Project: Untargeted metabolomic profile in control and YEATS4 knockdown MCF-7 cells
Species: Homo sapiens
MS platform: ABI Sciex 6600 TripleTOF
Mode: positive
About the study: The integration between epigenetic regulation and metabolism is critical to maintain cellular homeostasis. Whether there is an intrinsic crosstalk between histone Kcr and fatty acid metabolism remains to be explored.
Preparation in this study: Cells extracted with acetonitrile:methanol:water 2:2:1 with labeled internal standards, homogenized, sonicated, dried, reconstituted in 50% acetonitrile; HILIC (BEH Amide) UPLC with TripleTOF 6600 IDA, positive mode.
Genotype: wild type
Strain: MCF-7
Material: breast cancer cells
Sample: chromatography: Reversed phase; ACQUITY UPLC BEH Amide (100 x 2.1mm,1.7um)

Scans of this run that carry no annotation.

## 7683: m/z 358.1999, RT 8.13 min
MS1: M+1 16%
81.0362 (2), 86.0987 (5), 98.9872 (2), 109.0329 (2), 124.9983 (3), 127.0445 (3), 175.1295 (5), 178.9573 (2), 184.0789 (100), 341.0291 (2)

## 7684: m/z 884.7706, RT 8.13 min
56.0512 (26), 70.0653 (38), 72.0830 (98), 84.0480 (51), 86.1013 (100), 87.0572 (38), 102.0545 (26), 104.0575 (38), 114.0569 (26), 120.0840 (76), 136.0815 (26), 184.0770 (88), 186.0941 (26), 216.1029 (26), 218.1613 (26), 226.0994 (26), 228.1432 (26), 229.0952 (26), 244.1043 (51), 245.0824 (26), 246.1197 (26), 288.0968 (26), 302.1080 (26), 319.2103 (26), 326.1476 (26), 344.1323 (26), 357.1530 (64), 401.1879 (26), 413.2205 (26), 443.7229 (26), 450.2626 (26), 455.1756 (26), 456.1656 (26), 470.2450 (38), 709.3666 (51), 710.3626 (78)

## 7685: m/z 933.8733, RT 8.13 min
72.0854 (50), 86.1000 (100), 104.0604 (30), 114.0599 (20), 120.0825 (50), 136.0831 (30), 137.0867 (20), 147.1168 (20), 159.0746 (20), 184.0827 (20), 187.0827 (20), 214.1200 (30), 216.1504 (20), 218.1551 (20), 229.1016 (20), 243.1566 (20), 244.1065 (61), 246.1219 (30), 288.0873 (20), 300.1277 (20), 319.2128 (40), 320.2104 (30), 357.1583 (30), 407.1749 (20), 422.1674 (20), 450.2567 (30), 470.2389 (50), 471.2390 (20), 473.1813 (20), 536.2098 (20), 537.2094 (20), 554.2579 (30), 557.2695 (20), 581.3105 (30), 709.3516 (50), 809.4441 (30)

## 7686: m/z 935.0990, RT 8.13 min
72.0818 (78), 84.0468 (55), 86.0974 (86), 87.0585 (41), 104.0547 (41), 120.0840 (55), 201.0931 (27), 214.1282 (27), 218.1551 (27), 226.1015 (27), 229.0974 (27), 244.0933 (98), 246.1109 (27), 293.1231 (27), 319.2103 (41), 340.1654 (27), 344.1923 (27), 357.1583 (68), 358.1443 (27), 375.1395 (27), 401.1766 (41), 404.7312 (27), 470.2358 (100), 471.2421 (27), 536.2261 (27), 571.2972 (27), 572.3088 (27), 581.3173 (27), 603.2607 (27), 635.3075 (27), 682.3201 (27), 683.2969 (27), 701.3009 (27), 709.3778 (68), 710.3851 (27), 921.6569 (41)

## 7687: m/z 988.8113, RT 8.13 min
70.0689 (40), 72.0830 (66), 84.0429 (40), 86.0987 (91), 102.0616 (40), 104.0547 (40), 114.0569 (53), 120.0840 (53), 136.0799 (40), 147.1168 (26), 227.0704 (26), 228.1454 (40), 229.0888 (53), 244.1021 (81), 246.1263 (26), 319.2103 (100), 329.1723 (26), 344.1740 (26), 357.1557 (86), 358.1417 (26), 450.2447 (66), 470.2511 (66), 471.2543 (40), 473.1813 (40), 514.2642 (40), 528.2599 (26), 543.2916 (26), 581.3004 (40), 586.2613 (26), 587.2826 (26), 709.3778 (53), 746.8684 (40), 808.4448 (53), 955.4969 (40), 956.5268 (53), 975.4924 (40)

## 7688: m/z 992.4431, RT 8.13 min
41.0405 (50), 70.0677 (50), 72.0794 (75), 86.1000 (75), 114.0584 (50), 136.0782 (50), 218.1551 (50), 228.1369 (50), 229.0803 (50), 244.0955 (75), 246.1197 (50), 319.2254 (50), 357.1530 (75), 450.2447 (50), 458.1969 (50), 460.1996 (25), 470.2541 (75), 471.2512 (25), 473.1783 (25), 571.3006 (75), 574.2773 (50), 581.3139 (50), 709.3741 (50), 808.4248 (100), 884.1469 (50), 901.0888 (50), 915.8763 (25), 916.7995 (50), 917.9318 (25), 921.0384 (25), 931.3889 (50), 968.9194 (50), 977.2402 (50), 988.5724 (50), 989.5094 (50), 990.1550 (75)

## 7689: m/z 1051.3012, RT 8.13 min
72.0818 (43), 86.1000 (43), 184.0751 (29), 201.0951 (43), 216.1111 (29), 218.1592 (29), 219.1588 (29), 244.1021 (72), 274.1483 (29), 319.2204 (100), 343.1788 (43), 357.1477 (43), 470.2450 (72), 472.2433 (29), 571.2939 (29), 572.2953 (43), 581.3004 (43), 709.3629 (29), 710.3813 (29), 955.5361 (29), 956.5095 (43), 962.5257 (29), 966.5324 (43), 966.7334 (43), 972.3259 (43), 973.4612 (29), 1005.6978 (29), 1013.7763 (29), 1015.1505 (29), 1017.8837 (29), 1017.9958 (29), 1019.5209 (29), 1022.3634 (43), 1022.5432 (43), 1038.1560 (43), 1049.4890 (43)

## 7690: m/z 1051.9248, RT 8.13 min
72.0866 (60), 86.1000 (60), 102.0602 (60), 184.0770 (40), 244.1043 (80), 265.1301 (40), 278.1324 (40), 319.2128 (100), 320.2155 (60), 357.1583 (100), 450.2596 (40), 451.2711 (40), 470.2450 (100), 472.2433 (40), 581.3207 (40), 689.3497 (40), 745.8663 (40), 746.8761 (40), 795.3834 (40), 795.9027 (40), 808.4128 (40), 809.4561 (40), 845.3963 (40), 932.8949 (40), 963.0097 (40), 965.8510 (40), 966.5324 (40), 972.5275 (40), 972.7335 (60), 997.5184 (40), 1005.6933 (40), 1006.0543 (40), 1038.5591 (60), 1038.7538 (60), 1049.7941 (60), 1050.2996 (60)

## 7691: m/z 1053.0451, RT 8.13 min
72.0830 (43), 147.1168 (29), 226.0931 (29), 229.0825 (29), 319.2103 (57), 357.1610 (43), 450.2656 (29), 452.2509 (29), 470.2419 (100), 709.3629 (29), 710.3588 (29), 727.4243 (29), 745.8740 (29), 746.8837 (29), 796.3904 (29), 808.4488 (43), 810.4440 (29), 831.7589 (29), 872.4144 (29), 890.4598 (29), 907.0723 (29), 956.5181 (29), 972.5143 (43), 1006.5224 (29), 1010.0344 (29), 1012.0945 (29), 1012.5506 (29), 1015.7282 (29), 1022.8712 (29), 1023.1904 (29), 1024.0492 (29), 1024.7284 (29), 1035.8208 (29), 1049.6166 (57), 1049.7987 (43), 1050.8599 (43)

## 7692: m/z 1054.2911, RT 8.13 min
102.0588 (67), 147.1185 (67), 229.0952 (67), 244.0999 (67), 300.1277 (67), 319.2128 (67), 348.0645 (33), 357.1928 (67), 450.2596 (67), 450.9249 (67), 470.2419 (67), 571.3140 (33), 607.7979 (67), 686.2795 (33), 973.7901 (67), 994.5334 (67), 1006.0231 (67), 1006.2014 (100), 1012.3359 (67), 1025.6149 (67), 1043.6786 (67), 1044.8185 (67), 1046.0317 (67), 1048.3512 (67), 1049.9717 (67), 1050.8052 (67), 1050.9055 (67), 1051.0194 (67), 1051.1606 (67), 1051.4249 (67), 1051.6027 (67), 1051.7941 (67), 1051.9171 (100), 1052.1222 (67), 1052.2864 (67), 1052.4094 (67)

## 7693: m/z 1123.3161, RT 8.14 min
244.1021 (40), 319.2053 (40), 343.1762 (40), 470.2450 (40), 571.2905 (40), 709.3553 (40), 808.4048 (40), 911.3439 (40), 972.7115 (40), 1038.9531 (40), 1053.0432 (40), 1053.1527 (60), 1054.1654 (80), 1054.4255 (80), 1054.5670 (100), 1054.7313 (40), 1060.3756 (40), 1060.5587 (40), 1060.9706 (40), 1066.5673 (40), 1075.7572 (40), 1079.3602 (40), 1080.6304 (40), 1085.5792 (40), 1097.2932 (40), 1107.3391 (40), 1118.9205 (40), 1119.3530 (40), 1119.5881 (40), 1119.9596 (40), 1120.2606 (40), 1120.5052 (40), 1120.6229 (40), 1120.8488 (40), 1120.9851 (40), 1121.1028 (40)

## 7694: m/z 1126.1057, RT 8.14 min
49.0077 (21), 184.0846 (21), 258.0430 (10), 302.1129 (21), 319.2053 (10), 342.0784 (10), 354.2375 (10), 398.9812 (21), 467.4454 (10), 470.1962 (10), 512.8884 (21), 903.2796 (10), 909.7578 (10), 927.2118 (21), 929.9140 (10), 961.9807 (21), 965.2789 (10), 966.3314 (10), 969.3088 (10), 974.8034 (10), 977.2006 (10), 978.2201 (10), 982.3827 (10), 994.7461 (10), 1003.1946 (10), 1113.9758 (21), 1117.8583 (21), 1120.0537 (21), 1120.9946 (21), 1122.1853 (21), 1123.1931 (42), 1123.3721 (100), 1123.5039 (42), 1123.6453 (31), 1124.5122 (21), 1126.1151 (42)

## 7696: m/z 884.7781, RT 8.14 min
70.0677 (50), 72.0843 (100), 86.0974 (75), 87.0585 (50), 102.0603 (50), 104.0547 (50), 120.0918 (50), 187.0848 (50), 204.0998 (50), 244.1022 (50), 246.1199 (50), 249.2406 (25), 259.1031 (25), 274.0880 (25), 275.1150 (25), 348.1985 (50), 357.1559 (50), 407.2829 (25), 411.2063 (25), 422.1734 (25), 450.2629 (25), 451.2535 (25), 455.1609 (50), 455.8207 (50), 457.1389 (25), 459.2657 (25), 470.2453 (50), 473.1816 (25), 474.6900 (25), 487.2028 (25), 545.2527 (50), 582.2906 (50), 709.3671 (75), 712.3647 (50), 808.4533 (50), 818.3896 (50)

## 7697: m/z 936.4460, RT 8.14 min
72.0819 (75), 74.0641 (50), 86.1000 (75), 114.0614 (50), 120.0841 (100), 130.0945 (50), 136.0800 (50), 201.1292 (50), 218.1594 (50), 229.0805 (25), 244.0979 (75), 246.1177 (50), 288.0946 (25), 295.1503 (25), 300.1620 (25), 314.1487 (25), 319.2256 (50), 328.1635 (50), 357.1479 (100), 401.1685 (50), 439.0140 (50), 449.7025 (25), 470.2422 (75), 487.2152 (50), 579.6044 (25), 581.3143 (50), 582.2838 (25), 583.2948 (25), 709.3858 (50), 711.3223 (25), 746.8574 (25), 808.4453 (50), 884.3690 (50), 885.0253 (50), 891.1315 (50), 918.4945 (50)

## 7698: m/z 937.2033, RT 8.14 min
44.0495 (67), 72.0866 (67), 86.1000 (100), 87.1005 (67), 102.0603 (67), 114.0554 (67), 120.0826 (67), 136.0800 (67), 244.1066 (100), 288.0922 (33), 299.0528 (33), 304.2616 (33), 325.1562 (67), 357.1559 (100), 408.7761 (33), 470.2544 (100), 473.1816 (67), 478.2577 (67), 534.2724 (67), 581.3075 (67), 583.3322 (33), 586.2311 (33), 591.0968 (33), 596.8990 (33), 600.3065 (33), 602.7020 (33), 603.2404 (33), 613.2049 (33), 655.0405 (33), 692.8637 (33), 695.2555 (33), 709.3671 (100), 710.3518 (67), 711.4572 (33), 887.4058 (67), 900.3597 (67)

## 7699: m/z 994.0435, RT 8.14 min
72.0807 (100), 136.0783 (67), 296.1338 (33), 315.1708 (33), 319.2130 (33), 326.1554 (33), 340.0412 (33), 340.9489 (33), 344.1534 (33), 357.1533 (67), 358.1419 (33), 396.2017 (33), 894.4068 (33), 894.7053 (33), 895.8364 (33), 902.7692 (33), 904.1421 (33), 909.2837 (33), 919.9645 (33), 921.5637 (33), 925.4672 (33), 925.6126 (33), 926.9728 (33), 927.8458 (33), 928.6979 (33), 929.1562 (33), 930.7891 (67), 931.1321 (33), 935.2837 (33), 936.5778 (33), 936.9391 (33), 940.6682 (33), 941.9272 (33), 960.6088 (67), 962.1863 (67), 965.0088 (67)

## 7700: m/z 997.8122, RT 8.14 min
86.0974 (67), 173.0639 (33), 178.0955 (33), 244.1066 (67), 342.8406 (33), 357.1559 (33), 398.0977 (33), 471.1966 (33), 477.2716 (33), 581.3007 (33), 583.7056 (33), 685.9008 (33), 710.3705 (33), 715.6167 (33), 723.7036 (33), 727.2277 (33), 727.8948 (33), 801.8416 (33), 801.9650 (33), 802.5820 (33), 809.4366 (67), 822.4553 (33), 823.0357 (33), 828.7426 (33), 841.9679 (33), 851.3199 (33), 881.8130 (33), 899.9338 (67), 925.3218 (33), 939.9571 (33), 941.3278 (33), 943.4892 (33), 950.2181 (33), 968.9332 (67), 981.0403 (67), 993.9225 (100)

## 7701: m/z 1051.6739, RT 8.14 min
72.0831 (75), 86.1052 (50), 219.1590 (50), 229.0911 (50), 244.1066 (75), 302.1033 (50), 319.2080 (100), 357.1559 (50), 450.2510 (75), 458.2002 (50), 470.2514 (100), 471.2485 (50), 571.2875 (50), 709.3596 (75), 801.4517 (50), 808.4533 (100), 865.4510 (50), 928.8950 (50), 943.8605 (50), 955.5323 (50), 962.6876 (50), 965.6900 (50), 966.0045 (50), 968.9026 (50), 972.1293 (50), 983.1191 (50), 984.5253 (50), 994.7379 (50), 997.7321 (75), 998.0340 (50), 998.1583 (50), 998.3936 (50), 1011.7912 (50), 1019.7415 (50), 1025.8046 (50), 1049.9269 (75)

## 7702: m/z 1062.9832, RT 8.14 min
184.0790 (100), 246.1199 (33), 319.1980 (33), 320.2107 (33), 325.6962 (33), 350.0681 (33), 356.7948 (33), 357.8415 (33), 470.2453 (100), 535.9401 (33), 537.2260 (33), 542.4570 (33), 559.4683 (33), 609.2648 (33), 613.1666 (33), 614.7998 (33), 616.7388 (33), 635.5346 (67), 756.8920 (33), 823.8060 (33), 836.2116 (33), 879.7526 (67), 965.3712 (67), 971.0429 (33), 972.2213 (33), 972.7341 (33), 980.0546 (33), 986.9741 (33), 989.2139 (33), 1012.3277 (67), 1037.0341 (67), 1050.6830 (67), 1051.6169 (67), 1051.7993 (67), 1051.9178 (67), 1056.7869 (67)

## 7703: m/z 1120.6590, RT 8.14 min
120.0841 (67), 147.1118 (67), 319.2130 (67), 357.1533 (67), 428.0643 (67), 528.2538 (67), 808.4333 (67), 858.4368 (33), 879.7651 (33), 880.7033 (33), 881.5460 (33), 885.6692 (33), 906.0320 (33), 906.4762 (33), 908.7286 (33), 911.9767 (33), 928.3425 (33), 942.3887 (33), 952.9189 (33), 955.5063 (33), 956.3101 (33), 957.5317 (33), 972.1118 (67), 1022.5214 (67), 1050.5371 (67), 1051.7355 (67), 1056.7321 (67), 1062.8582 (67), 1063.3164 (67), 1063.5868 (67), 1073.0953 (67), 1101.2452 (67), 1109.9884 (67), 1116.1118 (67), 1117.1779 (67), 1120.6425 (100)

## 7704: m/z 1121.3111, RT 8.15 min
86.1000 (50), 147.1135 (50), 244.1000 (50), 319.2130 (100), 357.1586 (50), 470.2575 (50), 709.3671 (50), 917.5194 (50), 943.4935 (25), 949.4774 (25), 954.2512 (25), 955.5193 (25), 965.3581 (50), 968.9464 (50), 969.9221 (25), 972.1381 (50), 972.3265 (25), 972.5018 (25), 972.7209 (25), 1002.8614 (50), 1030.8385 (50), 1065.4851 (50), 1077.5748 (50), 1105.8345 (50), 1109.1130 (50), 1109.7871 (75), 1110.1757 (50), 1111.5106 (50), 1112.5745 (50), 1117.5724 (50), 1118.1268 (50), 1118.3572 (50), 1119.0435 (75), 1119.2456 (100), 1119.4619 (75), 1119.7864 (50)

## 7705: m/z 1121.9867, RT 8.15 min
46.0510 (50), 72.0783 (50), 244.1066 (75), 304.9754 (50), 319.2030 (100), 320.2132 (50), 443.2467 (50), 470.2575 (50), 471.2454 (50), 814.8915 (50), 1012.5468 (50), 1019.3825 (50), 1022.8809 (50), 1029.0299 (50), 1036.2603 (25), 1037.1381 (25), 1038.1385 (25), 1050.8925 (50), 1060.7562 (50), 1067.2611 (50), 1072.5660 (50), 1079.0516 (50), 1082.9746 (50), 1084.5615 (50), 1105.3485 (75), 1105.5822 (50), 1109.1925 (50), 1118.3008 (50), 1118.8601 (50), 1118.9823 (50), 1119.2598 (50), 1119.4431 (50), 1119.6500 (50), 1119.9886 (50), 1120.1768 (75), 1120.4402 (50)

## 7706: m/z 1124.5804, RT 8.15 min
204.0918 (25), 216.7688 (25), 218.1677 (25), 226.1186 (25), 255.1235 (25), 268.8273 (25), 319.2105 (50), 364.9346 (25), 367.8398 (25), 429.8923 (25), 438.9080 (25), 440.1867 (25), 533.6489 (25), 541.2270 (25), 654.8823 (25), 709.3446 (50), 767.7567 (25), 808.4533 (25), 890.5610 (25), 943.3036 (25), 1001.7891 (25), 1006.1442 (25), 1026.0431 (50), 1113.3011 (50), 1118.3760 (50), 1119.4619 (50), 1119.8004 (50), 1119.9181 (50), 1120.1768 (50), 1120.5107 (50), 1120.6377 (50), 1121.8518 (75), 1121.9695 (100), 1122.1908 (50), 1122.4215 (50), 1124.5884 (99)

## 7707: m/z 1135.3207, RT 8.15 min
184.0771 (67), 197.8817 (33), 199.8755 (33), 208.8189 (33), 215.8407 (33), 242.7450 (33), 274.1462 (33), 334.3715 (33), 338.8967 (33), 474.5185 (33), 487.2742 (33), 573.2139 (33), 578.6033 (33), 581.3177 (33), 590.6800 (33), 596.8613 (33), 674.8486 (33), 688.7488 (33), 709.3671 (33), 745.8860 (33), 762.0663 (33), 791.4490 (33), 808.2695 (33), 844.9515 (33), 854.9034 (33), 874.0720 (33), 875.5392 (33), 907.4751 (33), 909.7203 (33), 955.4064 (33), 959.4244 (33), 977.8252 (33), 995.5315 (33), 1124.3245 (67), 1124.6449 (100), 1124.8429 (100)

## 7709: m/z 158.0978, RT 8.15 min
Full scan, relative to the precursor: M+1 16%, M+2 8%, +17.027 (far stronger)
41.0405 (7), 43.0350 (7), 44.0495 (7), 46.0301 (10), 54.0070 (7), 56.0523 (7), 56.9651 (17), 57.0712 (7), 58.0650 (10), 68.0532 (7), 70.0654 (100), 71.0558 (7), 72.0831 (52), 82.0515 (10), 83.0654 (14), 84.0842 (38), 85.0690 (7), 93.0485 (10), 94.0462 (7), 95.0560 (10), 97.0006 (7), 97.8648 (3), 98.1027 (10), 98.9774 (21), 99.8869 (3), 99.9895 (3), 100.1160 (3), 101.8900 (3), 102.1000 (7), 103.1393 (3), 103.9745 (3), 105.1385 (3), 108.9801 (3), 110.0744 (33), 111.0793 (7), 112.0903 (29)

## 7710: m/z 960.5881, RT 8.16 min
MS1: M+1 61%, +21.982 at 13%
101.0759 (3), 184.0847 (5), 312.1666 (3), 328.6525 (3), 382.2091 (3), 403.6578 (3), 470.2392 (3), 489.3145 (3), 498.8327 (2), 499.8659 (2), 500.2304 (2), 503.6530 (2), 503.9305 (2), 505.2090 (2), 506.7517 (2), 507.2992 (2), 522.9859 (2), 532.8829 (2), 533.0484 (2), 534.8508 (2), 538.1352 (2), 539.5413 (2), 539.9167 (2), 542.7746 (2), 546.8093 (2), 547.0853 (2), 595.5059 (3), 610.6427 (3), 721.6861 (3), 749.5483 (3), 813.4078 (3), 827.4201 (3), 863.0135 (3), 900.7983 (3), 957.5231 (3), 960.5870 (100)

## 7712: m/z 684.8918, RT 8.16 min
70.0666 (10), 84.0842 (6), 102.0574 (8), 129.1090 (6), 130.0529 (8), 148.0661 (8), 183.1497 (6), 230.1303 (4), 240.1398 (4), 244.1352 (4), 341.0345 (4), 342.0422 (6), 355.0978 (4), 373.2015 (4), 400.9855 (4), 402.2303 (6), 402.7266 (6), 429.1001 (10), 430.1050 (8), 463.3013 (4), 585.2787 (6), 635.3539 (19), 635.5558 (10), 638.5532 (10), 638.7628 (8), 652.1733 (6), 655.5658 (20), 655.7781 (100), 655.9725 (64), 656.1704 (10), 656.3937 (10), 657.3914 (8), 657.9753 (6), 661.1695 (10), 661.3719 (17), 661.5743 (16)

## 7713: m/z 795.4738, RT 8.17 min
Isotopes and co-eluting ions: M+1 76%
72.0890 (7), 120.0856 (7), 184.0828 (7), 213.1321 (7), 309.1767 (4), 317.7258 (4), 320.2987 (4), 336.6548 (4), 338.1649 (4), 339.3755 (4), 340.0283 (4), 341.4057 (4), 342.3750 (4), 407.2432 (14), 504.3092 (7), 528.7579 (4), 601.3607 (55), 621.9781 (7), 635.3398 (11), 635.5488 (7), 652.3672 (7), 655.5730 (11), 655.7889 (7), 655.9653 (7), 656.1776 (11), 657.9644 (7), 658.5702 (4), 661.1767 (4), 661.3682 (11), 661.5851 (4), 684.8853 (7), 685.2642 (7), 697.0873 (7), 698.0969 (7), 777.3111 (7), 795.4671 (100)

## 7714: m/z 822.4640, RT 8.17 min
70.0701 (4), 84.0790 (3), 86.1026 (3), 101.0731 (3), 104.0576 (3), 129.1074 (4), 226.1228 (3), 310.2823 (3), 315.1907 (1), 316.2895 (1), 327.6775 (1), 329.8919 (1), 332.1369 (1), 337.1784 (1), 354.4387 (1), 359.1213 (1), 364.2718 (1), 365.9528 (1), 375.0200 (3), 488.6649 (3), 564.8229 (3), 665.8030 (1), 667.0983 (1), 669.9326 (1), 724.8533 (3), 749.6098 (3), 754.4234 (3), 785.4626 (3), 795.4711 (5), 803.4382 (4), 804.4543 (3), 805.4551 (3), 807.4626 (3), 818.8560 (3), 819.7048 (3), 822.4592 (100)

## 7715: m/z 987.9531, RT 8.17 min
184.0809 (2), 319.2231 (2), 357.1479 (2), 392.0056 (2), 450.2450 (2), 482.6597 (2), 586.3672 (1), 594.1999 (1), 598.8922 (1), 602.0156 (1), 607.8156 (1), 610.1080 (1), 616.5015 (1), 616.6934 (1), 624.3392 (1), 625.5336 (1), 627.2677 (1), 627.4472 (1), 631.3079 (1), 638.5355 (1), 644.0375 (1), 649.2910 (1), 652.7621 (1), 653.5738 (1), 723.5750 (2), 822.0603 (2), 822.2618 (11), 822.4633 (6), 822.6688 (3), 822.8745 (2), 892.0169 (2), 982.1279 (2), 982.8723 (2), 985.0809 (2), 985.3015 (2), 987.9501 (100)

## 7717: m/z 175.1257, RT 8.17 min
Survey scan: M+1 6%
60.0576 (9), 70.0677 (100), 71.0499 (2), 72.0831 (2), 116.0740 (3), 130.1026 (2)

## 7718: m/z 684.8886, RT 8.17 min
60.0565 (25), 70.0677 (100), 71.0487 (4), 72.0831 (4), 86.1000 (7), 116.0725 (4), 129.1074 (6), 130.1042 (3), 148.0661 (7), 183.1573 (3), 226.1249 (3), 313.2078 (4), 402.2219 (15), 429.1001 (4), 543.3116 (4), 585.2889 (4), 635.1450 (15), 635.3504 (18), 635.5558 (6), 635.7330 (4), 638.7557 (6), 652.1733 (4), 652.3564 (4), 655.5730 (28), 655.7673 (66), 655.9689 (70), 656.1812 (13), 656.3793 (7), 657.3842 (4), 657.7662 (9), 657.9717 (6), 658.1663 (4), 661.1803 (6), 661.3682 (8), 661.5743 (6), 682.2141 (4)

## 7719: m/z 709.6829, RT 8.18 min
60.0445 (24), 70.0654 (7), 84.0829 (8), 86.0987 (6), 88.0382 (5), 101.0759 (5), 102.0574 (17), 104.0576 (4), 106.0526 (100), 129.1042 (19), 187.0732 (7), 217.0917 (16), 514.2837 (8), 619.3382 (12), 635.1485 (12), 635.3433 (19), 635.5523 (12), 638.7485 (10), 655.5765 (44), 655.7709 (94), 655.9725 (87), 656.1704 (16), 656.3901 (5), 657.7626 (13), 657.9644 (11), 658.1591 (11), 661.1731 (29), 661.3719 (31), 661.5743 (34), 661.7695 (6), 694.9590 (14), 695.0961 (13), 707.1080 (9), 707.2501 (35), 707.3995 (39), 707.5416 (25)

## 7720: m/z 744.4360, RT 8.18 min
70.0701 (3), 72.0843 (3), 86.0961 (6), 106.0526 (4), 129.1026 (3), 130.0529 (3), 136.0652 (4), 184.0847 (3), 186.8503 (3), 187.0790 (3), 194.0219 (3), 373.1933 (3), 428.0585 (3), 453.3038 (3), 490.0235 (3), 506.0623 (3), 508.0148 (11), 580.7791 (3), 604.0483 (16), 605.0435 (3), 618.3593 (3), 619.3487 (3), 622.0657 (6), 628.9266 (3), 635.1627 (3), 635.5594 (3), 638.9510 (3), 653.0350 (3), 655.5730 (3), 655.7925 (3), 655.9761 (12), 656.1776 (3), 661.3646 (4), 707.2426 (4), 707.3884 (7), 744.4282 (100)

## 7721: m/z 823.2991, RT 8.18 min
70.0677 (2), 86.0987 (4), 129.1026 (2), 168.0790 (2), 193.2182 (2), 205.0667 (2), 527.3369 (2), 535.7709 (2), 744.4282 (7), 744.7733 (2), 765.4026 (2), 785.7739 (2), 790.9628 (2), 791.2039 (2), 791.4411 (2), 804.4464 (2), 805.9578 (2), 810.6245 (2), 819.1938 (2), 820.4815 (2), 820.6345 (3), 820.9203 (3), 821.0975 (2), 821.2184 (2), 823.2978 (100)

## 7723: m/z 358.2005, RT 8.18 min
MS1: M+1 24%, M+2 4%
52.9423 (2), 60.0859 (2), 71.0796 (3), 72.0843 (2), 81.0324 (2), 86.0987 (6), 98.9872 (5), 109.0330 (3), 116.0725 (3), 125.0031 (6), 127.0525 (3), 129.8270 (2), 130.0946 (2), 132.9311 (2), 142.1028 (2), 152.0411 (2), 161.1125 (2), 175.1260 (13), 178.1068 (2), 184.0791 (100), 190.0336 (2), 218.9385 (2), 225.0295 (2), 237.1352 (2), 238.9479 (2), 240.2880 (2), 244.7505 (1), 256.9270 (2), 260.8343 (2), 267.1065 (2), 274.8774 (2), 275.0102 (1), 275.1524 (1), 308.2385 (2), 321.9130 (2), 341.1150 (3)

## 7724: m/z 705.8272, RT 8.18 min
44.0505 (33), 70.0666 (16), 84.0468 (33), 86.0987 (82), 102.0617 (33), 104.0562 (33), 114.0600 (49), 120.0810 (33), 129.1074 (33), 184.0791 (100), 185.1312 (16), 187.0733 (16), 209.0993 (16), 226.1186 (16), 244.0957 (16), 254.9911 (16), 341.1021 (16), 434.7108 (16), 443.7085 (16), 530.2326 (16), 543.2528 (33), 544.3278 (16), 569.2673 (49), 591.5515 (16), 592.6628 (33), 644.3052 (33), 645.2972 (16), 645.7758 (16), 646.3973 (16), 648.3783 (33), 656.3866 (16), 660.8661 (33), 700.3193 (33), 701.7370 (33), 702.0609 (33), 705.8270 (33)

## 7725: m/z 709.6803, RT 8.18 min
60.0446 (20), 70.0654 (8), 84.0842 (12), 86.0987 (9), 101.0731 (8), 102.0574 (14), 106.0541 (100), 129.1058 (16), 187.0829 (5), 217.0896 (10), 514.2870 (6), 635.1557 (13), 635.3541 (16), 635.5525 (14), 638.5605 (9), 638.7593 (8), 638.9583 (10), 655.5659 (60), 655.7711 (73), 655.9726 (73), 656.1778 (25), 656.3758 (9), 657.9646 (37), 658.1665 (10), 661.1805 (15), 661.3792 (37), 661.5744 (20), 661.7697 (6), 704.8155 (6), 705.9688 (17), 706.1107 (7), 706.2601 (5), 707.1044 (9), 707.2502 (39), 707.3922 (43), 707.5343 (22)

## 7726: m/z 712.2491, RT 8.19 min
60.0446 (23), 63.9637 (12), 70.0689 (17), 101.0759 (12), 102.0589 (12), 104.0576 (12), 106.0527 (49), 129.1090 (12), 183.1592 (12), 217.0876 (6), 218.0888 (6), 230.1325 (6), 274.1160 (12), 308.0954 (6), 424.8198 (6), 461.1894 (6), 514.2870 (12), 619.3593 (12), 633.1455 (6), 635.5631 (12), 638.5676 (12), 638.7558 (12), 638.9583 (12), 655.5695 (29), 655.7711 (100), 655.9726 (29), 656.3758 (12), 661.1696 (12), 661.3647 (12), 661.5780 (12), 661.7769 (12), 704.9610 (12), 706.0920 (12), 707.2465 (17), 707.3848 (12), 707.5380 (12)

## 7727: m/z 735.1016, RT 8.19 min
60.0446 (38), 102.0603 (57), 106.0527 (100), 155.0853 (19), 171.8441 (19), 184.0752 (19), 185.1216 (19), 217.0979 (19), 226.1271 (38), 233.1892 (19), 243.1196 (19), 261.0613 (19), 264.7986 (19), 370.9759 (19), 384.8128 (19), 396.3136 (19), 546.7404 (19), 558.3919 (19), 583.2915 (19), 605.5934 (19), 636.3960 (38), 637.1478 (38), 639.4841 (38), 650.3157 (38), 655.5767 (38), 655.7783 (38), 655.9762 (38), 658.1701 (38), 661.3647 (38), 690.9526 (38), 707.3810 (38), 707.8147 (38), 709.2512 (38), 709.8314 (38), 709.9587 (38), 725.5385 (38)
